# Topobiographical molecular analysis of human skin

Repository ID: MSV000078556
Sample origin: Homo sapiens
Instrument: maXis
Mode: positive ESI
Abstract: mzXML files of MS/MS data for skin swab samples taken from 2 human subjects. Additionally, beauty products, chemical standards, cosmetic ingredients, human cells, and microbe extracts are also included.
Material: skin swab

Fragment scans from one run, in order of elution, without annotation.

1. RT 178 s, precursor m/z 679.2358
ProductMz:
351.118; 365.136; 352.121; 349.101; 366.140; 353.124; 337.101; 338.110; 350.107; 507.170
INTENSITY:
100; 30; 28; 23; 9; 8; 7; 7; 6; 6

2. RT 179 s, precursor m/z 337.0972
ProductMz:
307.085; 157.124; 291.112; 193.036; 200.915; 240.031; 273.088; 318.052; 335.175; 267.076
INTENSITY:
100; 93; 82; 79; 79; 79; 79; 79; 79; 75

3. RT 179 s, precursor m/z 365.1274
ProductMz:
236.138; 116.051; 265.140; 135.116; 97.038; 245.072; 97.065; 179.071; 264.076; 102.088
INTENSITY:
100; 67; 48; 37; 36; 36; 34; 34; 34; 33

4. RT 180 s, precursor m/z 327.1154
ProductMz:
291.100; 211.074; 309.110; 311.127; 237.090; 212.079; 285.278; 263.105; 293.117; 292.105
INTENSITY:
100; 70; 46; 34; 31; 31; 29; 26; 19; 17

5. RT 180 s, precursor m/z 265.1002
ProductMz:
217.088; 205.084; 173.058; 209.115; 190.061; 206.087; 155.057; 128.064; 223.097; 192.043
INTENSITY:
100; 78; 60; 55; 44; 33; 29; 25; 25; 24

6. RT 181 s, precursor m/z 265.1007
ProductMz:
205.083; 173.059; 115.055; 209.115; 117.069; 203.070; 263.127; 229.138; 145.064; 218.087
INTENSITY:
100; 68; 39; 33; 30; 30; 30; 26; 24; 23

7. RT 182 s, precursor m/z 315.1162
ProductMz:
149.057; 105.031; 107.048; 150.061; 157.082; 245.067; 313.156; 263.080; 292.069; 104.998
INTENSITY:
100; 28; 20; 12; 11; 10; 10; 10; 9; 9

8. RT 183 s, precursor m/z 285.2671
ProductMz:
283.150; 243.241; 261.040; 221.053; 265.252; 269.248; 167.115; 263.079; 266.083; 283.264
INTENSITY:
100; 33; 30; 28; 25; 24; 21; 21; 21; 21

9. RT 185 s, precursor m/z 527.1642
ProductMz:
181.049; 182.052; 185.079; 153.053; 343.102; 325.088; 344.105; 199.058; 337.107; 525.290
INTENSITY:
100; 30; 23; 20; 20; 12; 12; 11; 9; 9

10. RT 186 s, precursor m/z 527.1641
ProductMz:
181.049; 343.099; 199.058; 185.079; 325.085; 344.104; 153.053; 525.299; 186.081; 140.046
INTENSITY:
100; 22; 14; 14; 12; 9; 6; 6; 5; 5

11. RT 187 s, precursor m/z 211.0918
ProductMz:
149.059; 105.033; 150.062; 106.037; 123.044; 163.030; 107.081
INTENSITY:
100; 38; 14; 11; 3; 3; 2

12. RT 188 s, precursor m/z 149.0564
ProductMz:
149.059; 105.033; 106.036; 108.055; 105.071
INTENSITY:
100; 61; 9; 3; 2

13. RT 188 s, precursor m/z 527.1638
ProductMz:
181.048; 185.078; 343.101; 325.086; 199.059; 153.054; 149.060; 182.056; 154.061; 241.078
INTENSITY:
100; 44; 28; 26; 20; 18; 14; 12; 12; 12

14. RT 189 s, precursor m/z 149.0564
ProductMz:
149.059; 105.032; 106.037; 135.021; 128.982; 121.067; 133.005; 106.901; 133.097
INTENSITY:
100; 34; 5; 2; 1; 1; 1; 1; 1

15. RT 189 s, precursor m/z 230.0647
ProductMz:
149.059; 211.096; 105.033; 212.098; 150.061; 106.034; 197.013; 135.115; 213.147; 213.102
INTENSITY:
100; 59; 35; 15; 15; 6; 4; 4; 4; 4

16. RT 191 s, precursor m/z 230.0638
ProductMz:
149.059; 211.096; 105.033; 150.061; 212.098; 106.037; 163.938; 215.020; 205.134; 207.977
INTENSITY:
100; 67; 33; 23; 15; 7; 4; 3; 3; 3

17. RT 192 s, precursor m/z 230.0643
ProductMz:
149.059; 211.095; 105.033; 212.099; 150.061; 106.036; 151.064; 197.010; 213.101; 207.055
INTENSITY:
100; 49; 29; 18; 12; 4; 3; 2; 2; 2

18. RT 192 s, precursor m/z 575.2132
ProductMz:
365.134; 381.046; 366.138; 233.077; 160.992; 197.011; 367.141; 363.032; 215.019; 285.063
INTENSITY:
100; 33; 23; 18; 14; 13; 13; 13; 11; 11

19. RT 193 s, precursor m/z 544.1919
ProductMz:
337.103; 181.049; 233.081; 338.109; 333.169; 199.058; 229.076; 507.994; 542.413; 140.045
INTENSITY:
100; 23; 12; 12; 9; 7; 7; 6; 6; 5

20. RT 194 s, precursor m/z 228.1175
ProductMz:
149.059; 105.033; 150.061; 211.094; 106.037; 123.044
INTENSITY:
100; 36; 12; 6; 5; 2

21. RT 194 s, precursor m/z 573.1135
ProductMz:
365.134; 366.135; 233.078; 381.047; 363.029; 285.061; 365.194; 415.173; 489.722; 252.213
INTENSITY:
100; 18; 16; 15; 14; 10; 8; 8; 8; 7

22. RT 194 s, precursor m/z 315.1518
ProductMz:
279.137; 149.059; 280.142; 211.074; 105.034; 131.048; 133.063; 105.070; 297.145; 225.090
INTENSITY:
100; 60; 45; 38; 31; 27; 23; 21; 20; 19

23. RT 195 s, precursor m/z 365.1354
ProductMz:
365.134; 363.170; 195.097; 251.123; 265.142; 293.210; 109.059; 139.150; 155.035; 267.268
INTENSITY:
100; 8; 7; 5; 5; 5; 4; 4; 4; 4

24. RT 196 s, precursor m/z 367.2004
ProductMz:
365.134; 365.193; 251.127; 365.226; 195.096; 290.112; 119.015; 233.086; 350.105; 177.103
INTENSITY:
100; 11; 8; 6; 6; 5; 4; 4; 4; 4

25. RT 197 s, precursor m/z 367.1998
ProductMz:
365.135; 367.205; 365.192; 251.125; 365.225; 195.095; 243.095; 309.165; 134.066; 349.210
INTENSITY:
100; 26; 24; 22; 18; 11; 11; 9; 8; 8

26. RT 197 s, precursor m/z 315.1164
ProductMz:
149.058; 279.139; 105.033; 211.072; 150.063; 297.152; 313.157; 177.089; 106.035; 280.140
INTENSITY:
100; 44; 32; 28; 14; 12; 12; 11; 11; 10

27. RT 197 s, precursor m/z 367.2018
ProductMz:
365.134; 365.193; 195.098; 309.168; 251.125; 205.079; 229.121; 167.074; 215.051; 351.177
INTENSITY:
100; 14; 11; 9; 8; 4; 4; 4; 4; 4

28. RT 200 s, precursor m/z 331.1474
ProductMz:
149.059; 105.032; 285.104; 287.128; 209.065; 189.092; 182.067; 293.171; 325.147; 255.102
INTENSITY:
100; 23; 11; 10; 8; 8; 7; 7; 7; 6

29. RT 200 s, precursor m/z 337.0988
ProductMz:
337.102; 335.183; 181.051; 139.113; 314.181; 108.015; 215.112; 249.144; 128.104; 208.126
INTENSITY:
100; 11; 4; 3; 3; 3; 3; 3; 3; 3

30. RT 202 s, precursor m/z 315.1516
ProductMz:
149.059; 279.137; 313.162; 211.074; 280.140; 225.089; 105.033; 297.145; 253.083; 293.151
INTENSITY:
100; 86; 56; 38; 29; 24; 20; 16; 14; 13

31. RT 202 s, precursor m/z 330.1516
ProductMz:
149.059; 105.033; 307.136; 150.061; 253.082; 191.056; 167.139; 313.107; 137.059; 125.096
INTENSITY:
100; 35; 17; 14; 10; 9; 9; 9; 8; 8

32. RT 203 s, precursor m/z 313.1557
ProductMz:
149.058; 211.075; 105.033; 253.083; 150.066; 212.076; 295.128; 106.037; 215.039; 176.083
INTENSITY:
100; 27; 20; 15; 15; 14; 12; 11; 11; 10

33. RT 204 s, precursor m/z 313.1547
ProductMz:
149.059; 211.074; 105.033; 279.138; 128.061; 295.094; 212.077; 253.085; 150.060; 251.144
INTENSITY:
100; 38; 16; 13; 10; 10; 10; 9; 8; 8

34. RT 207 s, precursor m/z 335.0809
ProductMz:
149.058; 150.062; 105.032; 151.065; 333.208; 244.033; 201.096; 333.150; 106.039; 126.065
INTENSITY:
100; 74; 52; 38; 25; 22; 21; 21; 20; 19

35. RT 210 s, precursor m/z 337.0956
ProductMz:
335.182; 212.072; 270.006; 208.117; 225.029; 140.114; 103.051; 293.055; 335.146; 191.080
INTENSITY:
100; 34; 33; 31; 31; 30; 29; 29; 28; 27

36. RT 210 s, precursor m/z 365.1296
ProductMz:
365.134; 300.127; 363.174; 239.086; 165.129; 267.168; 123.081; 299.125; 363.216; 155.100
INTENSITY:
100; 6; 5; 5; 4; 4; 4; 4; 4; 4

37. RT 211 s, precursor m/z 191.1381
ProductMz:
133.100; 135.114; 137.097; 191.141; 167.974; 109.100; 119.082; 147.117; 134.102; 116.051
INTENSITY:
100; 36; 29; 23; 22; 20; 16; 15; 13; 13

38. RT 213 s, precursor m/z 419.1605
ProductMz:
205.084; 217.084; 190.062; 235.097; 173.057; 265.105; 383.149; 145.063; 330.110; 167.069
INTENSITY:
100; 51; 35; 33; 29; 24; 23; 23; 23; 20

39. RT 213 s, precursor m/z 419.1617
ProductMz:
205.084; 235.095; 167.069; 173.059; 265.105; 217.083; 145.064; 383.146; 401.156; 115.053
INTENSITY:
100; 56; 51; 43; 42; 40; 36; 32; 31; 30

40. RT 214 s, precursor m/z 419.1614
ProductMz:
205.084; 235.095; 217.085; 265.106; 173.058; 383.146; 401.159; 167.068; 145.064; 247.097
INTENSITY:
100; 45; 45; 33; 23; 23; 21; 18; 18; 16

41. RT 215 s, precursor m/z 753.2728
ProductMz:
335.123; 337.139; 337.104; 336.131; 338.142; 441.149; 107.049; 353.133; 338.105; 315.153
INTENSITY:
100; 89; 55; 27; 19; 19; 15; 13; 11; 8

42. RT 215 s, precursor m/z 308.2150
ProductMz:
122.058; 136.075; 247.081; 121.066; 123.066; 249.144; 150.088; 291.186; 192.139; 290.207
INTENSITY:
100; 62; 45; 44; 44; 42; 41; 37; 36; 32

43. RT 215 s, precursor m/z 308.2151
ProductMz:
291.197; 122.059; 109.065; 107.076; 290.217; 293.201; 136.073; 196.089; 201.110; 222.097
INTENSITY:
100; 90; 75; 71; 65; 65; 62; 60; 60; 60

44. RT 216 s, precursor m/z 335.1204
ProductMz:
150.061; 335.125; 107.047; 149.060; 333.166; 133.062; 105.033; 247.133; 154.125; 191.022
INTENSITY:
100; 73; 67; 62; 40; 37; 36; 27; 26; 26

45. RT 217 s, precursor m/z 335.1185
ProductMz:
149.059; 150.064; 135.120; 137.059; 173.094; 203.015; 108.054; 202.030; 297.068; 283.211
INTENSITY:
100; 47; 45; 45; 43; 43; 41; 41; 41; 40

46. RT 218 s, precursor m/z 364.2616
ProductMz:
171.101; 311.221; 189.107; 265.212; 293.215; 149.130; 164.076; 107.084; 163.076; 329.220
INTENSITY:
100; 63; 57; 52; 51; 40; 36; 35; 31; 31

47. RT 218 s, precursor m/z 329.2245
ProductMz:
149.058; 105.033; 311.220; 277.120; 265.216; 141.093; 95.085; 293.207; 286.274; 285.272
INTENSITY:
100; 44; 42; 30; 19; 19; 17; 13; 12; 12

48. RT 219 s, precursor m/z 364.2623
ProductMz:
100.085; 159.099; 362.148; 116.054; 207.140; 287.065; 188.098; 217.143; 107.086; 195.101
INTENSITY:
100; 100; 100; 97; 97; 97; 93; 93; 90; 90

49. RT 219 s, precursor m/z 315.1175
ProductMz:
149.059; 313.162; 105.032; 123.041; 300.177; 116.051; 297.132; 119.084; 249.097; 261.125
INTENSITY:
100; 26; 21; 14; 8; 8; 8; 7; 7; 7

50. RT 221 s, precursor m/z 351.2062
ProductMz:
349.198; 157.102; 147.080; 349.164; 173.093; 115.081; 109.101; 184.130; 204.090; 272.921
INTENSITY:
100; 65; 63; 62; 46; 42; 38; 38; 38; 37

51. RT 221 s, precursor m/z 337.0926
ProductMz:
335.179; 335.215; 321.306; 159.066; 212.109; 126.097; 212.048; 335.139; 139.106; 225.927
INTENSITY:
100; 67; 42; 35; 33; 32; 29; 29; 28; 28

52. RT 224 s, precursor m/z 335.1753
ProductMz:
149.057; 150.061; 106.034; 333.245; 105.033; 212.080; 154.074; 122.090; 116.055; 237.162
INTENSITY:
100; 81; 52; 49; 36; 35; 33; 32; 31; 31

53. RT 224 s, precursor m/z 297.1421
ProductMz:
257.245; 237.089; 279.135; 194.072; 211.073; 280.143; 199.072; 238.093; 239.235; 99.078
INTENSITY:
100; 73; 70; 23; 21; 21; 20; 20; 17; 17

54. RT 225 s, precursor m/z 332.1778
ProductMz:
149.059; 105.032; 279.141; 297.149; 209.118; 195.080; 237.087; 297.099; 129.055; 150.069
INTENSITY:
100; 46; 44; 20; 18; 15; 15; 13; 12; 12

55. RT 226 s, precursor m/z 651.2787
ProductMz:
337.105; 337.140; 338.104; 335.181; 365.134; 326.202; 443.939; 202.978; 351.259; 356.165
INTENSITY:
100; 32; 17; 10; 9; 7; 7; 6; 6; 6

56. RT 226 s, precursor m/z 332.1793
ProductMz:
149.059; 105.033; 150.063; 279.136; 295.185; 209.113; 210.117; 279.196; 297.147; 277.181
INTENSITY:
100; 32; 22; 18; 17; 13; 12; 10; 10; 8

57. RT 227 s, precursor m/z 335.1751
ProductMz:
149.057; 105.032; 150.059; 151.064; 333.109; 333.151; 123.118; 184.103; 318.183; 174.118
INTENSITY:
100; 72; 70; 49; 41; 38; 35; 32; 32; 31

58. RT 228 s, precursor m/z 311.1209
ProductMz:
211.074; 212.077; 311.125; 293.117; 225.091; 165.068; 115.054; 275.107; 183.078; 154.078
INTENSITY:
100; 17; 10; 9; 8; 8; 6; 6; 5; 4

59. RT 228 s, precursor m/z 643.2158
ProductMz:
333.109; 334.114; 337.101; 366.136; 231.030; 485.280; 641.238; 330.107; 600.819; 462.785
INTENSITY:
100; 27; 13; 10; 8; 8; 8; 8; 8; 7

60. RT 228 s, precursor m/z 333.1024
ProductMz:
149.059; 105.032; 150.060; 333.103; 296.188; 106.043; 95.089; 107.088; 121.025; 161.129
INTENSITY:
100; 50; 22; 20; 13; 9; 8; 8; 7; 7

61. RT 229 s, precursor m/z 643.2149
ProductMz:
333.110; 334.111; 485.161; 337.104; 211.077; 335.181; 351.203; 265.075; 351.113; 133.063
INTENSITY:
100; 36; 17; 16; 10; 9; 9; 8; 8; 7

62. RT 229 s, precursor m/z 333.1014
ProductMz:
149.058; 105.034; 150.063; 128.062; 181.126; 312.667; 297.171; 311.112; 301.208; 263.140
INTENSITY:
100; 31; 24; 9; 9; 9; 8; 8; 7; 7

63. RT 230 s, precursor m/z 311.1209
ProductMz:
211.074; 212.077; 225.088; 153.069; 293.116; 309.204; 129.070; 165.070; 181.062; 183.079
INTENSITY:
100; 23; 15; 14; 11; 9; 8; 8; 7; 6

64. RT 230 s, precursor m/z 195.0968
ProductMz:
105.033; 106.037; 123.045; 135.114; 175.149; 177.089; 99.046; 124.047; 161.096; 163.076
INTENSITY:
100; 20; 15; 12; 11; 8; 8; 8; 7; 7

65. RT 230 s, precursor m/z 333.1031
ProductMz:
149.058; 105.033; 277.218; 150.063; 277.176; 284.132; 243.084; 263.192; 281.074; 159.101
INTENSITY:
100; 36; 15; 10; 8; 5; 5; 5; 5; 5

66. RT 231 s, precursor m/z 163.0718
ProductMz:
105.032; 163.074; 106.038; 127.085; 161.058; 91.054; 161.089; 139.983; 132.050; 137.999
INTENSITY:
100; 75; 15; 4; 4; 4; 4; 3; 3; 3

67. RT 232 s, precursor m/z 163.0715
ProductMz:
105.032; 163.074; 106.040; 139.980; 145.066; 152.076; 140.979; 156.069; 147.053; 148.021
INTENSITY:
100; 54; 8; 6; 4; 4; 4; 4; 3; 3

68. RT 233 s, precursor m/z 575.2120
ProductMz:
337.103; 261.108; 338.105; 262.107; 263.123; 339.107; 157.103; 241.138; 337.293; 259.089
INTENSITY:
100; 50; 34; 12; 9; 9; 7; 7; 7; 6

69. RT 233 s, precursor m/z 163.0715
ProductMz:
105.033; 163.074; 106.035; 137.057; 146.071; 141.972; 145.066; 146.102
INTENSITY:
100; 52; 13; 7; 4; 3; 3; 3

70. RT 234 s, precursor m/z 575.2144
ProductMz:
337.103; 261.110; 338.106; 339.107; 262.110; 365.134; 384.402; 548.966; 329.195; 335.177
INTENSITY:
100; 34; 31; 11; 10; 9; 9; 9; 8; 8

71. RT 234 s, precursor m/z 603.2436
ProductMz:
365.134; 366.138; 261.105; 387.154; 561.239; 263.111; 347.142; 105.036; 569.327; 338.097
INTENSITY:
100; 25; 19; 17; 12; 12; 9; 9; 9; 8

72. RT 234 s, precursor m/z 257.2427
ProductMz:
163.075; 105.033; 164.077; 111.116; 257.245; 115.055; 106.039; 131.086; 137.931; 183.129
INTENSITY:
100; 26; 17; 9; 9; 7; 7; 7; 7; 6

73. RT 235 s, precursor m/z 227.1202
ProductMz:
149.059; 105.034; 163.938; 199.080; 157.082; 185.089; 210.184; 155.103; 210.156; 181.951
INTENSITY:
100; 97; 86; 84; 73; 73; 73; 70; 70; 68

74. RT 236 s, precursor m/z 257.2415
ProductMz:
163.074; 105.032; 257.245; 164.079; 165.083; 139.115; 211.116; 109.099; 149.132; 215.139
INTENSITY:
100; 30; 15; 7; 5; 5; 4; 4; 4; 4

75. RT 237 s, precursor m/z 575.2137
ProductMz:
337.104; 261.109; 338.109; 262.111; 360.202; 290.183; 227.127; 337.198; 423.453; 452.264
INTENSITY:
100; 37; 17; 10; 5; 4; 4; 4; 4; 4

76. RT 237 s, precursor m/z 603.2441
ProductMz:
365.136; 261.107; 366.139; 367.176; 368.158; 367.138; 193.131; 554.687; 299.048; 432.262
INTENSITY:
100; 33; 20; 8; 7; 7; 7; 6; 6; 6

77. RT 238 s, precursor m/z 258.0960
ProductMz:
163.074; 105.032; 239.126; 258.100; 240.130; 164.078; 106.037; 241.130; 165.077; 197.008
INTENSITY:
100; 38; 28; 18; 14; 14; 4; 3; 2; 2

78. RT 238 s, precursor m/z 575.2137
ProductMz:
337.102; 261.109; 338.105; 262.110; 340.069; 339.108; 237.055; 575.219; 527.176; 283.151
INTENSITY:
100; 45; 18; 8; 7; 5; 5; 5; 4; 4

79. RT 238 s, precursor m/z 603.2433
ProductMz:
365.134; 261.108; 366.137; 367.207; 367.143; 264.155; 365.972; 385.119; 246.143; 167.066
INTENSITY:
100; 37; 21; 12; 8; 8; 8; 8; 7; 6

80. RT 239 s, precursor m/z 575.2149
ProductMz:
337.103; 261.110; 338.105; 263.159; 262.106; 125.094; 340.060; 339.107; 264.159; 255.151
INTENSITY:
100; 48; 24; 12; 11; 7; 5; 5; 4; 4

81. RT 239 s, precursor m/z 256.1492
ProductMz:
163.075; 105.033; 164.077; 239.124
INTENSITY:
100; 25; 14; 3

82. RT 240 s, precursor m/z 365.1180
ProductMz:
363.176; 243.093; 105.075; 203.145; 225.112; 285.269; 139.110; 167.060; 107.048; 116.958
INTENSITY:
100; 92; 75; 69; 64; 64; 58; 58; 56; 56

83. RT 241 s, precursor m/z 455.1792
ProductMz:
422.284; 216.067; 261.106; 323.079; 153.085; 258.244; 453.206; 407.106; 231.069; 273.124
INTENSITY:
100; 93; 90; 90; 87; 87; 87; 83; 80; 80

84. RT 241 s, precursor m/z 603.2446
ProductMz:
365.134; 261.108; 366.138; 263.111; 410.913; 313.103; 168.095; 325.193; 600.077; 271.120
INTENSITY:
100; 18; 12; 10; 7; 7; 7; 7; 7; 6

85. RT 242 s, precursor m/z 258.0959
ProductMz:
163.074; 239.126; 105.033; 240.129; 117.089; 164.078; 197.012; 106.037; 215.021; 241.131
INTENSITY:
100; 75; 33; 15; 14; 13; 5; 4; 4; 4

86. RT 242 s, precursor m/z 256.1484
ProductMz:
163.075; 105.033; 117.090; 164.078; 239.125; 197.008; 215.022
INTENSITY:
100; 16; 10; 9; 5; 3; 2

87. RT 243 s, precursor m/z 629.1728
ProductMz:
409.076; 197.010; 391.064; 295.082; 629.181; 215.020; 410.078; 178.999; 392.070; 160.991
INTENSITY:
100; 45; 35; 28; 23; 22; 17; 16; 16; 15

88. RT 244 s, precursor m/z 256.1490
ProductMz:
163.074; 105.033; 117.090; 164.078; 239.126; 179.000; 215.020
INTENSITY:
100; 20; 13; 9; 4; 2; 2

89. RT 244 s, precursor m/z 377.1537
ProductMz:
258.100; 295.085; 259.101; 279.114; 313.094; 197.007; 179.001; 105.033; 154.069; 125.096
INTENSITY:
100; 12; 7; 6; 5; 5; 4; 4; 4; 4

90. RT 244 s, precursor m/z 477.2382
ProductMz:
163.074; 239.127; 105.033; 117.089; 240.131; 172.114; 241.130; 164.081; 311.056; 445.241
INTENSITY:
100; 54; 39; 21; 16; 10; 9; 7; 7; 7

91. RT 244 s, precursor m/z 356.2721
ProductMz:
163.072; 140.983; 293.041; 219.975; 121.104; 123.115; 131.081; 152.007; 183.104; 215.133
INTENSITY:
100; 86; 69; 65; 55; 51; 49; 49; 47; 47

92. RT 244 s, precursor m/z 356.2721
ProductMz:
354.231; 163.073; 291.044; 140.148; 215.043; 293.062; 165.123; 237.996; 298.110; 315.087
INTENSITY:
100; 71; 59; 56; 39; 37; 35; 35; 35; 35

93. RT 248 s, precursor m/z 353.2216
ProductMz:
351.213; 313.216; 291.046; 105.030; 137.096; 160.000; 203.111; 169.943; 166.093; 171.034
INTENSITY:
100; 21; 17; 12; 12; 12; 12; 12; 11; 11

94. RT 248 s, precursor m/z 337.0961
ProductMz:
335.213; 125.135; 183.079; 305.186; 128.055; 151.093; 253.117; 195.102; 243.105; 139.148
INTENSITY:
100; 86; 69; 69; 66; 63; 63; 60; 60; 57

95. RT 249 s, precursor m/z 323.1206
ProductMz:
281.116; 176.081; 282.119; 265.086; 175.073; 291.101; 249.087; 283.123; 285.277; 266.088
INTENSITY:
100; 22; 21; 13; 13; 11; 10; 8; 8; 6

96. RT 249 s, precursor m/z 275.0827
ProductMz:
107.088; 257.246; 161.094; 135.125; 159.104; 173.126; 273.159; 139.115; 152.056; 155.114
INTENSITY:
100; 80; 56; 53; 53; 53; 53; 49; 49; 49

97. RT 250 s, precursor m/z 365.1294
ProductMz:
365.134; 363.216; 106.039; 243.097; 117.053; 158.092; 116.047; 123.042; 113.091; 265.137
INTENSITY:
100; 11; 9; 6; 6; 5; 5; 5; 5; 5

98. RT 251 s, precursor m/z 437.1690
ProductMz:
377.157; 435.271; 378.155; 435.238; 295.152; 235.134; 401.205; 236.131; 121.064; 203.071
INTENSITY:
100; 54; 42; 29; 27; 26; 19; 17; 16; 16

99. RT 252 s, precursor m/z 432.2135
ProductMz:
235.131; 295.152; 236.134; 226.088; 133.064; 233.068; 175.113; 157.101; 234.122; 93.068
INTENSITY:
100; 69; 21; 16; 13; 13; 12; 11; 10; 9

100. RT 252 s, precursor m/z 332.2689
ProductMz:
149.059; 105.032; 150.064; 278.244; 314.265; 163.145; 107.038; 105.075; 123.973; 135.081
INTENSITY:
100; 46; 14; 10; 8; 8; 7; 7; 7; 7

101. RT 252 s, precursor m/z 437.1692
ProductMz:
377.154; 235.131; 378.160; 201.110; 435.263; 435.232; 115.053; 175.115; 91.054; 295.150
INTENSITY:
100; 27; 22; 21; 20; 17; 15; 14; 13; 12

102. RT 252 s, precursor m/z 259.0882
ProductMz:
259.092; 257.243; 137.055; 121.105; 203.060; 95.087; 164.079; 113.097; 133.096; 163.080
INTENSITY:
100; 45; 28; 27; 20; 18; 18; 16; 15; 15

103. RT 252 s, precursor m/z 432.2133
ProductMz:
235.130; 295.152; 236.138; 227.129; 296.151; 245.138; 201.121; 131.086; 93.070; 147.118
INTENSITY:
100; 55; 32; 25; 15; 13; 12; 11; 10; 10

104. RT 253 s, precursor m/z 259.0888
ProductMz:
257.247; 164.076; 163.074; 116.050; 243.238; 201.163; 222.201; 145.128; 227.057; 97.065
INTENSITY:
100; 72; 71; 52; 48; 47; 47; 45; 43; 40

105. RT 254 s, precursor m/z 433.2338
ProductMz:
245.137; 415.234; 227.126; 246.142; 397.221; 209.082; 228.131; 417.235; 171.100; 189.108
INTENSITY:
100; 79; 52; 33; 26; 18; 15; 15; 13; 13

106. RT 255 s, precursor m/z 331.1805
ProductMz:
149.058; 105.033; 177.088; 191.178; 179.106; 135.119; 295.097; 184.125; 311.203; 275.198
INTENSITY:
100; 50; 14; 12; 11; 10; 9; 8; 8; 8

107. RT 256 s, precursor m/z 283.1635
ProductMz:
107.049; 189.126; 283.167; 108.052; 147.080; 133.063; 95.083; 109.099; 173.149; 265.155
INTENSITY:
100; 23; 19; 10; 10; 9; 7; 5; 5; 5

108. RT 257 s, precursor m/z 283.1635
ProductMz:
107.048; 189.126; 283.167; 108.052; 147.079; 133.064; 190.128; 175.113; 109.053; 121.067
INTENSITY:
100; 29; 12; 8; 7; 6; 4; 4; 2; 2

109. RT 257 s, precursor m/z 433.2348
ProductMz:
227.127; 415.231; 245.136; 397.220; 416.235; 228.131; 189.111; 97.101; 398.220; 125.094
INTENSITY:
100; 78; 42; 21; 19; 10; 9; 9; 8; 7

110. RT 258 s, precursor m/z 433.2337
ProductMz:
415.232; 227.127; 245.135; 228.132; 416.234; 189.113; 397.226; 107.087; 261.100; 125.093
INTENSITY:
100; 59; 29; 25; 24; 22; 21; 14; 12; 11

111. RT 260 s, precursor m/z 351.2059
ProductMz:
349.189; 349.234; 332.160; 317.272; 141.056; 331.190; 333.172; 336.125; 189.976; 287.156
INTENSITY:
100; 65; 52; 50; 48; 48; 46; 44; 43; 43

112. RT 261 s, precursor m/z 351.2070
ProductMz:
295.096; 349.196; 296.230; 277.210; 155.085; 183.144; 278.217; 199.107; 309.095; 241.158
INTENSITY:
100; 74; 69; 51; 48; 48; 46; 44; 44; 43

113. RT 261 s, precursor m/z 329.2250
ProductMz:
293.210; 157.121; 149.059; 155.105; 195.137; 311.220; 211.133; 139.110; 275.201; 277.217
INTENSITY:
100; 60; 48; 28; 26; 24; 21; 19; 19; 16

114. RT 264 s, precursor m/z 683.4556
ProductMz:
353.229; 354.231; 351.212; 366.142; 337.118; 525.329; 355.238; 681.432; 680.411; 245.046
INTENSITY:
100; 16; 12; 6; 5; 5; 5; 5; 4; 4

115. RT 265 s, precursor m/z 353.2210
ProductMz:
351.212; 91.054; 100.968; 116.051; 130.159; 201.079; 285.101; 344.126; 237.986; 291.196
INTENSITY:
100; 10; 9; 9; 9; 8; 8; 8; 7; 7

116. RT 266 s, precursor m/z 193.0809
ProductMz:
193.084; 175.076; 147.080; 107.050; 131.045; 132.057; 176.076; 165.088; 173.130; 121.097
INTENSITY:
100; 46; 28; 24; 15; 14; 13; 12; 9; 9

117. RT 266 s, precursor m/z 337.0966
ProductMz:
335.214; 319.180; 163.147; 249.084; 152.012; 221.967; 253.123; 171.122; 257.242; 294.234
INTENSITY:
100; 60; 40; 38; 34; 34; 34; 32; 32; 32

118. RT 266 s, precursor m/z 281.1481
ProductMz:
211.076; 225.090; 197.059; 165.067; 212.076; 178.078; 213.088; 180.093; 199.075; 181.062
INTENSITY:
100; 46; 36; 30; 29; 25; 25; 23; 22; 22
